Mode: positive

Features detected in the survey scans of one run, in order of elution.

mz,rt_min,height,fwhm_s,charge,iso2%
182.194,5.08,9.5e1,3,-,-
573.272,5.09,3.7e1,3,-,-
612.110,5.11,5.4e1,4,-,-
335.065,5.12,7.2e1,5,-,-
541.198,5.12,4.3e1,4,-,-
191.148,5.12,5.4e1,3,-,-
154.990,5.16,4.8e1,6,-,-
237.117,5.17,9.4e1,4,-,-
222.105,5.19,1.0e2,4,-,-
384.155,5.19,6.7e1,3,-,-
238.104,5.19,6.2e1,4,-,-
188.116,5.19,6.2e1,3,-,-
518.034,5.20,4.9e1,5,-,-
182.979,5.24,4.1e1,4,-,-
472.165,5.25,4.7e1,4,-,-
111.987,5.25,4.4e1,28,-,-
149.049,5.25,4.0e1,4,-,-
186.962,5.27,8.6e1,13,-,-
487.134,5.29,5.0e1,4,-,-
747.319,5.32,6.2e1,5,1,-
799.301,5.32,4.9e1,4,1,-
182.986,5.32,3.8e1,4,-,-
237.118,5.33,1.1e2,3,-,-
823.326,5.33,4.1e1,4,-,-
839.329,5.34,8.6e1,5,1,-
154.993,5.36,4.9e1,12,-,-
502.172,5.40,1.1e2,4,-,-
441.055,5.41,5.0e1,5,-,-
647.118,5.41,3.9e1,10,-,-
624.232,5.42,9.2e1,6,-,-
559.164,5.42,8.2e1,4,-,-
687.127,5.42,4.3e1,5,-,-
207.070,5.43,1.2e2,3,1,-
610.208,5.43,8.7e1,4,-,-
692.100,5.43,6.0e1,4,1,-
1207.341,5.43,5.0e1,3,-,-
624.221,5.44,9.4e1,4,1,-
186.963,5.55,9.0e1,27,-,-
154.996,5.56,5.4e1,10,-,-
154.994,5.62,5.0e1,8,-,-
102.017,5.65,5.6e1,43,-,-
186.964,5.67,8.6e1,4,-,-
202.134,5.70,9.5e1,4,-,-
575.180,5.72,1.1e2,11,1,-
665.276,5.72,5.3e1,4,-,-
207.164,5.72,4.3e1,4,-,-
351.108,5.73,1.3e2,5,-,-
441.051,5.73,5.6e1,5,-,-
207.071,5.74,1.8e2,5,1,-
617.152,5.74,1.0e2,5,1,-
646.098,5.74,9.9e1,5,-,-
647.110,5.74,9.1e1,6,-,-
615.171,5.74,7.0e1,4,-,-
777.336,5.74,4.3e1,4,-,-
809.325,5.75,1.3e2,6,1,-
603.281,5.75,5.1e1,5,1,-
624.224,5.76,5.9e1,4,-,-
309.233,5.77,4.7e1,7,-,-
102.016,5.81,4.8e1,13,-,-
439.199,5.83,4.5e1,4,-,-
186.963,5.85,8.7e1,7,-,-
192.056,5.88,4.8e1,3,-,-
398.170,5.89,9.2e1,4,1,-
236.120,5.90,1.6e2,4,1,-
451.080,5.90,7.6e1,5,1,-
252.115,5.90,7.1e1,6,-,-
532.042,5.90,5.5e1,3,1,-
414.165,5.92,6.8e1,6,-,-
202.129,5.92,5.0e1,4,-,-
102.018,5.95,5.6e1,25,-,-
141.964,5.96,9.1e1,98,-,-
635.271,5.96,8.3e1,6,1,-
369.118,5.97,4.5e1,4,-,-
369.125,5.98,4.8e1,12,-,-
325.114,5.99,6.4e1,5,-,-
154.995,6.00,5.2e1,17,-,-
355.121,6.00,3.8e1,6,-,-
543.210,6.13,6.1e1,6,1,-
112.020,6.15,4.4e1,51,-,-
575.178,6.18,1.6e2,10,-,-
207.072,6.18,7.1e1,2,-,-
182.980,6.21,5.3e1,10,-,-
597.123,6.33,3.7e1,6,-,-
543.211,6.34,1.6e2,8,1,-
525.199,6.34,1.2e2,6,-,-
102.020,6.35,5.5e1,8,-,-
596.118,6.36,5.9e1,3,-,-
191.149,6.37,3.9e1,4,-,-
146.067,6.41,5.5e1,6,-,-
182.981,6.48,5.1e1,3,-,-
111.987,6.48,4.2e1,35,-,-
102.017,6.53,4.9e1,12,-,-
128.956,6.66,9.2e1,103,-,-
102.016,6.66,5.1e1,3,-,-
154.995,6.69,6.4e1,46,-,-
171.998,6.72,4.2e1,31,-,-
128.956,6.77,9.1e1,13,-,-
112.020,6.83,4.8e1,58,-,-
186.962,6.84,1.1e2,57,-,-
141.962,6.91,7.8e1,6,-,-
